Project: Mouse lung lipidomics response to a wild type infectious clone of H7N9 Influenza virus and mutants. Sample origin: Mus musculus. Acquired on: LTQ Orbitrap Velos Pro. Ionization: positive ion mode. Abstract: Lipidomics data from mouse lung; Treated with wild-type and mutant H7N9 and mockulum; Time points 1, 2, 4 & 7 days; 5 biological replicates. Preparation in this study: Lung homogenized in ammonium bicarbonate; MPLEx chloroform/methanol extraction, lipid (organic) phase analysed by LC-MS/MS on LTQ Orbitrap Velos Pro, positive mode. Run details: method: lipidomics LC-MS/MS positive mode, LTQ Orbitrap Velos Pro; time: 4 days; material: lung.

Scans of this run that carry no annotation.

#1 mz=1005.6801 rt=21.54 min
ABUNDANT	786.5870, 787.5762, 902.3457
LESS ABUNDANT	482.3755, 785.4373, 788.5205, 873.7926, 913.8646, 927.6396, 973.7306
LOW ABUNDANCE	477.2881, 543.4121, 567.3566, 605.4337, 663.6041, 749.6166, 753.4673, 777.7018, 865.6354, 885.7174, 947.8026, 987.8032

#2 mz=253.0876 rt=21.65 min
ABUNDANT	211.0343, 235.1491
LESS ABUNDANT	195.0123, 217.1692
LOW ABUNDANCE	100.0972, 111.1214, 113.1401, 139.0822, 151.0898, 153.0224, 169.0146, 171.1022, 175.0807, 191.1439, 193.0427, 194.1142, 197.1881, 207.1746, 209.1194, 212.0121, 225.2130, 236.1677

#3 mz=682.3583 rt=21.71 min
ABUNDANT	637.3563
LESS ABUNDANT	546.4130
LOW ABUNDANCE	183.9429, 497.3807, 539.5240, 542.6812, 547.4380, 548.5446, 569.2221, 583.6137, 601.6418, 606.3707, 619.5287, 622.5220, 627.2249, 636.7351, 638.7809, 663.9236, 664.5611

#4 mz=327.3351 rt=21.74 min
ABUNDANT	98.9837
LESS ABUNDANT	174.9909
LOW ABUNDANCE	95.0852, 109.1008, 233.0348

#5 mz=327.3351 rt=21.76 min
ABUNDANT	250.9498
LESS ABUNDANT	309.1916
LOW ABUNDANCE	174.9143, 249.2673, 251.9154, 253.1641, 267.2249, 268.1468, 282.1499, 285.1667, 291.3186, 292.0918, 295.3545, 310.2532

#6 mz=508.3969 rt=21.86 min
ABUNDANT	104.1065, 448.2888
LESS ABUNDANT	163.0145, 184.0723, 449.2917
LOW ABUNDANCE	112.8624, 124.9993, 155.1458, 164.0181, 165.0173, 181.0244, 284.0726, 336.2883, 367.3166, 447.2845

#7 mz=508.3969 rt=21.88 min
ABUNDANT	445.3133
LESS ABUNDANT	307.1184, 463.3022
LOW ABUNDANCE	305.1378, 367.3336, 448.3360, 449.3438, 490.3235

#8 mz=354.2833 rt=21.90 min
ABUNDANT	103.0108, 175.0822
LESS ABUNDANT	337.2660
LOW ABUNDANCE	295.2125, 309.3167, 313.1558, 336.3792

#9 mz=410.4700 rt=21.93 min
ABUNDANT	217.0075
LESS ABUNDANT	392.3861, 393.2578
LOW ABUNDANCE	123.0805, 164.9570, 181.2112, 215.1370, 294.2922, 336.3083, 347.2632, 350.2758, 352.2332, 365.3571, 374.4295, 375.3573

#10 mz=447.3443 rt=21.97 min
ABUNDANT	141.0752, 289.0580, 429.3371, 431.1500
LESS ABUNDANT	99.1274, 307.2716, 430.3649
LOW ABUNDANCE	125.0356, 149.0771, 163.0576, 181.1212, 267.3050, 289.9657, 343.1154, 384.2998, 387.2903, 389.2612, 391.2151, 402.3165, 403.1992, 411.3943, 412.2261

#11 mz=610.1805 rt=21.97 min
ABUNDANT	355.0678
LESS ABUNDANT	149.0440, 184.0721, 221.0829, 285.0080, 299.0600
LOW ABUNDANCE	100.1117, 167.0544, 185.0759, 239.0933, 266.9977, 281.0494, 283.2618, 344.9738, 400.9820, 415.0340, 418.9934

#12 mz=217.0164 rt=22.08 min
ABUNDANT	155.1644, 157.0580, 173.1248, 199.0840
LESS ABUNDANT	111.0659, 175.8789
LOW ABUNDANCE	107.1238, 115.0633, 120.9186, 129.0679, 131.0690, 135.0561, 141.1850, 149.1451, 153.1416, 158.0359, 159.2044, 173.8220, 181.7933, 184.1871, 200.1770, 200.9639

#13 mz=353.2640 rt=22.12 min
ABUNDANT	335.2441
LESS ABUNDANT	123.0198, 137.0492, 151.0769, 279.2122, 293.0706, 317.2930
LOW ABUNDANCE	109.0921, 125.1053, 165.1427, 179.0930, 191.1553, 193.1117, 233.2004, 261.2542, 275.3289, 290.1906, 291.2777, 295.2434, 307.3302, 308.2317, 336.2678

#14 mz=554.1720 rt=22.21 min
ABUNDANT	537.4576
LESS ABUNDANT	491.3159, 509.4328, 536.4399
LOW ABUNDANCE	184.0458, 297.2119, 298.1057, 327.2444, 371.1534, 413.3201, 449.0418, 473.5153, 492.3733, 493.4396, 494.4278, 495.3745, 496.4561, 508.5326, 519.4568, 535.5219, 538.4638

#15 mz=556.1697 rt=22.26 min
ABUNDANT	538.4258
LESS ABUNDANT	311.3419, 373.3139, 475.4137, 493.4278, 510.7046, 511.4475, 537.4724, 539.4672
LOW ABUNDANCE	297.2470, 313.1252, 371.0871, 381.3104, 447.4590, 465.6863, 474.3397, 477.4507, 480.2587, 492.4822, 496.3683, 497.4413, 524.4736

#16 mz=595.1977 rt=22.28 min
ABUNDANT	577.5231
LESS ABUNDANT	339.3694, 449.4098, 454.4323, 535.3745, 537.5107, 550.5550, 576.7928, 578.4151
LOW ABUNDANCE	195.0614, 341.2984, 353.1419, 355.3723, 497.4002, 506.3819, 507.3265, 510.3411, 519.3784, 532.5688, 539.2303, 549.6455, 559.5267

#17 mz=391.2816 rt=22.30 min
ABUNDANT	148.9612, 279.0805
LESS ABUNDANT	113.0452, 166.9538, 260.9598
LOW ABUNDANCE	331.1654, 333.2773, 346.2390, 373.2281, 374.2087

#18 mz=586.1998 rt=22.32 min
ABUNDANT	373.0930, 374.0586, 375.0420
LESS ABUNDANT	372.0981, 523.1601
LOW ABUNDANCE	225.0290, 226.0729, 357.0558, 358.1245, 359.1290, 371.1000, 375.7819, 449.0553, 522.1711, 540.3963, 541.1971, 568.3701, 569.4927

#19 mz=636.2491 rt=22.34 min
ABUNDANT	371.1723, 591.4715, 617.7053, 618.5941
LESS ABUNDANT	184.0094, 353.3355, 519.3846, 524.5292, 575.5980, 578.5132, 579.4519, 619.6102
LOW ABUNDANCE	305.2587, 354.2086, 355.2161, 506.3914, 521.4156, 531.3899, 561.5750, 573.4871, 580.3622, 592.4743

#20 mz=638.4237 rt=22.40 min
ABUNDANT	100.1116, 582.2418
LESS ABUNDANT	526.1802
LOW ABUNDANCE	101.1143, 108.8660, 184.0719, 205.9843, 276.3083, 337.0168, 384.1528, 393.0842, 394.0883, 421.9041, 458.9615, 459.3537, 525.1766, 581.2379, 598.2279

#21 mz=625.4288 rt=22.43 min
ABUNDANT	219.1622, 607.2752, 608.3228
LESS ABUNDANT	339.2952, 437.2718, 561.8168, 562.6010, 565.4481, 580.5095, 589.4062
LOW ABUNDANCE	221.0912, 296.2977, 369.1757, 370.2611, 431.4825, 440.3832, 484.4327, 495.3894, 527.3722, 544.5707, 551.5432, 567.4263

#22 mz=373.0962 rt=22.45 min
ABUNDANT	287.0052, 357.0654
LESS ABUNDANT	106.0857, 283.2614, 285.0085, 286.0079
LOW ABUNDANCE	93.9334, 130.8505, 187.0983, 195.0350, 196.0381, 197.0400, 266.9959, 267.9960, 268.9930, 270.9742, 283.0466, 284.2652, 301.0542, 341.0305, 359.7206

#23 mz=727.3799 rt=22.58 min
ABUNDANT	669.6371
LESS ABUNDANT	629.6367, 667.6034, 668.5427, 709.6418
LOW ABUNDANCE	353.2263, 407.4266, 471.2043, 483.2363, 499.3323, 511.3921, 536.4003, 607.7456, 611.4818, 628.4982, 645.5452, 670.5836, 681.6638, 691.6423, 707.7671, 708.8348, 719.0370

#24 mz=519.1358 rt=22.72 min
ABUNDANT	281.0647, 503.1573
LOW ABUNDANCE	220.9377, 297.2180, 299.1472, 379.2787, 415.0748, 457.4439, 459.3895, 473.3896, 474.4110, 500.4648, 501.4057, 502.5320

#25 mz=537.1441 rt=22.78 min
ABUNDANT	149.0438, 281.0492, 282.0496, 299.0597, 300.0602, 416.0344
LESS ABUNDANT	150.0425, 185.1269, 345.9738, 360.0279, 415.0338, 419.8493, 478.8612
LOW ABUNDANCE	167.0539, 184.0718, 221.0829, 322.9115, 342.0155, 344.9739, 359.0264, 360.8370, 391.3650

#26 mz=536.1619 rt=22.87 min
ABUNDANT	281.0494, 299.0599, 415.0340
LESS ABUNDANT	149.0439
LOW ABUNDANCE	100.1115, 147.0648, 167.0542, 221.0830, 223.0619, 239.0928, 297.0795, 326.9633, 341.0151, 344.9740, 359.0262, 476.8664, 503.1039

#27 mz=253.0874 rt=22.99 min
ABUNDANT	211.0179, 235.1887
LESS ABUNDANT	193.0365, 194.9725
LOW ABUNDANCE	109.0808, 111.1251, 123.0680, 133.0302, 137.9136, 139.1286, 141.1870, 143.0992, 151.1490, 155.0487, 169.0840, 179.1339, 197.2212, 207.2447, 210.0208, 212.0274, 217.2283, 225.2180

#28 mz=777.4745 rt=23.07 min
ABUNDANT	191.1419
LESS ABUNDANT	184.0721
LOW ABUNDANCE	135.0800, 149.0957, 163.1475, 185.0753, 189.1264, 207.1363, 318.1436, 321.1824, 323.1994, 377.2440, 452.2143, 506.2624

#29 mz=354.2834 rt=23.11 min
ABUNDANT	103.0669, 175.0454
LESS ABUNDANT	337.2233
LOW ABUNDANCE	266.9533, 309.2277, 336.3675

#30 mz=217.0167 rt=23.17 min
ABUNDANT	155.0673, 157.0554, 173.1401, 175.9565, 199.1863
LESS ABUNDANT	158.0486, 175.0601, 189.0569
LOW ABUNDANCE	85.0809, 111.1490, 115.0537, 121.0637, 129.1216, 143.1171, 144.1505, 147.0254, 158.9193, 181.1684, 185.1487, 186.0818, 187.0562, 200.0923

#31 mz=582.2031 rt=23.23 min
ABUNDANT	371.1426
LESS ABUNDANT	519.2631
LOW ABUNDANCE	223.1255, 355.1568, 501.4824, 526.2437, 536.6891, 537.4501, 564.5324, 565.5726

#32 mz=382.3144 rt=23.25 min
ABUNDANT	103.0748
LESS ABUNDANT	322.2125
LOW ABUNDANCE	90.0794, 94.9842, 109.0999, 117.8392, 228.0833, 268.1674, 269.1712, 270.1752, 325.2320, 340.2224, 364.2145, 364.3304

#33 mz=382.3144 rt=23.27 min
ABUNDANT	103.0324, 175.0674, 364.2746
LESS ABUNDANT	322.2188, 337.2458, 341.2638, 365.3052
LOW ABUNDANCE	100.1301, 119.0664, 228.1228, 268.1386, 269.3038, 270.2073, 294.2860, 319.2459, 321.3308, 323.2704, 324.1204, 326.2712, 338.2041, 346.1801, 347.1055

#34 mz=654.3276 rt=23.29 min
ABUNDANT	637.3834
LESS ABUNDANT	591.5004, 609.4738, 636.4506
LOW ABUNDANCE	194.9309, 341.2905, 342.2931, 369.3098, 371.1722, 397.3682, 398.2742, 469.3901, 513.5585, 555.5397, 567.3101, 573.6041, 594.0186, 594.9224, 596.3330, 598.4034, 611.2535, 638.0744

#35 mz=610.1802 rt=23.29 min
ABUNDANT	355.0678
LESS ABUNDANT	149.0439, 221.0829, 281.0495, 285.0080, 299.0602
LOW ABUNDANCE	100.1118, 167.0541, 184.0720, 225.0416, 239.0934, 266.9981, 344.9753, 400.9821, 415.0344, 418.9934

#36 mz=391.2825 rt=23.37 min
ABUNDANT	148.9897, 279.1386
LESS ABUNDANT	113.0551, 166.9594, 261.1049
LOW ABUNDANCE	71.0969, 195.1852, 260.2350, 328.2103, 333.2445, 345.3776, 346.2458, 373.3425

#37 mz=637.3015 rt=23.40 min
ABUNDANT	525.1741, 581.2346
LESS ABUNDANT	353.1858, 393.0843
LOW ABUNDANCE	100.1116, 147.1163, 165.0301, 184.0719, 239.0458, 241.0612, 297.1236, 337.0219, 469.1145, 581.3172

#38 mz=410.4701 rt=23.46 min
ABUNDANT	216.9961
LESS ABUNDANT	365.3012, 392.3036, 393.3042
LOW ABUNDANCE	100.1389, 123.1305, 139.1039, 141.0595, 218.0421, 321.3127, 328.3735, 347.2729, 350.2546, 352.3506, 364.3972, 369.2149, 374.4312

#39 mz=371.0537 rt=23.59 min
ABUNDANT	329.0152, 355.0033
LESS ABUNDANT	194.9991, 259.1401, 353.2058
LOW ABUNDANCE	128.9934, 146.9802, 203.0534, 237.1533, 241.1791, 268.3163, 268.9986, 287.0383, 294.9714, 310.9081, 312.9844, 325.3634, 326.2511, 328.1789, 329.9508

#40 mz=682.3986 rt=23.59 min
ABUNDANT	637.3383
LESS ABUNDANT	353.1859, 581.2773
LOW ABUNDANCE	297.1237, 525.2145

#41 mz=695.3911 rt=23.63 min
ABUNDANT	637.3372
LESS ABUNDANT	184.0720, 353.1861, 581.2753
LOW ABUNDANCE	160.8211, 174.0495, 256.9807, 355.8258, 361.1783, 430.0855, 447.3519, 506.3513, 525.2250, 525.2815, 542.1832, 695.3846

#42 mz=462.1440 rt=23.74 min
ABUNDANT	445.1584
LESS ABUNDANT	444.4034
LOW ABUNDANCE	100.1307, 123.0587, 363.1563, 381.2698, 399.3177, 402.3438, 404.4056, 417.3697, 443.4170

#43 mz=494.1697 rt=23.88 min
ABUNDANT	449.3656, 476.4187
LESS ABUNDANT	431.2962, 475.4688
LOW ABUNDANCE	184.0086, 293.1720, 307.2099, 358.7782, 364.2718, 394.4502, 413.2357, 432.3405, 433.1965, 434.2310, 436.2728, 445.2369, 448.2978, 450.3976, 458.3741, 459.1718, 462.2874, 477.3438

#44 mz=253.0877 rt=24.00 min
ABUNDANT	194.9768, 211.0085, 235.1434
LESS ABUNDANT	193.0503, 217.1104
LOW ABUNDANCE	111.1420, 123.1368, 124.8765, 141.0939, 149.1544, 151.1396, 165.0930, 169.0227, 175.2055, 177.1937, 179.1406, 189.2250, 197.1797, 199.1158, 207.1672, 209.1399, 210.2129

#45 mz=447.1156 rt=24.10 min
ABUNDANT	343.0138, 361.0242
LESS ABUNDANT	149.0439, 360.0274
LOW ABUNDANCE	106.8767, 120.1404, 143.8887, 151.0404, 167.0542, 224.8024, 225.0406, 227.0394, 241.0364, 319.0242, 326.9832, 341.0134, 342.0160, 349.2031, 359.0276, 431.0861

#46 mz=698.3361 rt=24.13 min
ABUNDANT	541.1534, 597.2155
LESS ABUNDANT	329.0949, 409.0608, 653.2772
LOW ABUNDANCE	99.0259, 147.1160, 184.0720, 197.0020, 255.0225, 273.0332, 311.0854, 353.0004, 385.1614, 485.0909, 497.0894

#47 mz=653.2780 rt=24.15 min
ABUNDANT	597.2164, 653.2791
LESS ABUNDANT	541.1544
LOW ABUNDANCE	99.0260, 329.0959, 385.1584, 409.0616, 485.0928

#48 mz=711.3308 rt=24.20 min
ABUNDANT	652.8271, 653.6947, 693.6842
LESS ABUNDANT	163.1629, 431.2647, 523.3019, 526.3971, 570.4821, 579.2856, 587.6278, 594.5812, 613.5729, 617.8260, 624.3510, 638.5923, 639.6276, 648.9414, 649.9282, 651.6117, 688.4838, 692.5989, 702.6764

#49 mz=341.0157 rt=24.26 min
ABUNDANT	281.0976, 323.2155
LESS ABUNDANT	209.0407, 267.2728, 283.1161, 285.2296, 295.2663, 296.2771, 299.2667, 305.2647, 322.2851, 324.3029, 325.0556, 325.9882
LOW ABUNDANCE	95.1122, 109.1441, 179.1282, 229.2041, 239.2459, 253.1805, 304.2409, 309.2682

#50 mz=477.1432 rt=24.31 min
ABUNDANT	459.3820
LESS ABUNDANT	372.1711, 416.9933, 458.7028, 460.3327
LOW ABUNDANCE	195.0521, 283.2254, 301.0892, 341.3661, 347.2847, 365.3387, 403.3317, 405.2065, 419.3406, 423.4101, 431.1077, 432.1875, 433.2358, 434.4381, 435.3050, 441.3742, 443.3264

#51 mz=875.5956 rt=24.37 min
ABUNDANT	690.8024, 817.5558, 857.6876
LESS ABUNDANT	858.7278
LOW ABUNDANCE	311.1874, 525.4775, 590.1879, 591.8851, 632.5060, 689.9889, 715.5620, 725.1454, 734.8309, 761.6935, 777.5468, 787.4526, 788.5474, 789.6586, 790.7142, 815.6422, 839.6985, 843.7477

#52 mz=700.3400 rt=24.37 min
ABUNDANT	655.2817
LESS ABUNDANT	184.0723, 599.2197
LOW ABUNDANCE	103.9521, 107.1421, 120.9794, 149.9860, 164.1216, 213.1320, 225.0487, 231.0573, 250.1446, 331.0931, 543.1497, 598.2241, 622.2094, 654.2750

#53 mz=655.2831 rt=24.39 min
ABUNDANT	543.1552, 599.2191
LESS ABUNDANT	542.1580, 598.2198, 655.2812
LOW ABUNDANCE	95.0854, 99.0259, 101.0217, 147.1158, 329.0955, 330.0987, 331.0913, 354.9966, 387.1577, 409.0616, 410.0652, 411.0601, 487.0932, 541.1536

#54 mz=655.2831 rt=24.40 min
ABUNDANT	599.2365
LOW ABUNDANCE	542.1751, 543.1795, 598.2200, 600.1550, 638.4150

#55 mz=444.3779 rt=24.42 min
ABUNDANT	311.2641, 381.2382, 399.2002, 426.3259, 427.3693
LESS ABUNDANT	363.1671, 384.2088
LOW ABUNDANCE	100.0925, 177.0254, 227.1126, 281.2752, 283.1089, 314.2331, 321.1516, 323.2406, 327.2849, 337.3584, 339.2140, 341.1975, 345.2858, 386.1657, 429.2212

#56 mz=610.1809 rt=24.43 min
ABUNDANT	355.0679
LESS ABUNDANT	149.0440, 221.0830, 281.0497, 285.0081, 299.0601
LOW ABUNDANCE	167.0547, 184.0721, 225.0414, 239.0934, 266.9973, 344.9751, 400.9828, 415.0347, 418.9922

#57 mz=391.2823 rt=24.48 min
ABUNDANT	148.9971, 279.1504
LESS ABUNDANT	113.0796, 167.0019, 261.0287
LOW ABUNDANCE	331.2307, 373.3015, 374.3952

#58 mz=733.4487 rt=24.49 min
ABUNDANT	184.0721
LOW ABUNDANCE	116.0699, 185.0757, 185.1271, 187.1429

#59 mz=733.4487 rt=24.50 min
ABUNDANT	184.0001, 451.2226
LESS ABUNDANT	184.9960, 715.5328
LOW ABUNDANCE	187.0808, 329.2378, 452.0178, 601.3387, 617.4554, 639.2756, 648.5190, 670.5405, 673.3892, 674.5009, 675.5067, 689.2521, 698.4413, 703.5680, 716.5204

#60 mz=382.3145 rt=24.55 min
ABUNDANT	103.1397, 175.0424
LESS ABUNDANT	337.1246, 364.2823, 365.3228
LOW ABUNDANCE	163.0287, 194.1107, 220.2000, 227.2057, 266.1956, 267.0181, 268.1146, 277.1728, 297.3265, 308.2250, 319.1277, 322.1196, 323.3076, 324.3729, 346.3344, 347.3235

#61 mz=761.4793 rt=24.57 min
ABUNDANT	184.0721
LESS ABUNDANT	191.1417
LOW ABUNDANCE	151.0746, 185.0757, 207.1365

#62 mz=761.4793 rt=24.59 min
ABUNDANT	698.4418, 716.4487
LESS ABUNDANT	184.0013
LOW ABUNDANCE	184.9546, 207.1199, 410.2346, 505.2868, 506.2463, 508.4050, 548.2823, 576.6371, 589.5685, 604.2893, 642.3656, 660.4142, 699.4908, 743.5664, 744.5679

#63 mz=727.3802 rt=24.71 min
ABUNDANT	654.3805, 669.4265
LESS ABUNDANT	629.7131, 653.4442
LOW ABUNDANCE	369.2323, 370.2823, 461.2831, 586.9926, 606.4674, 607.6840, 651.6538, 652.7321, 664.4683, 666.9185, 667.6116, 668.6105, 670.5507, 671.4346, 709.6388, 710.5874
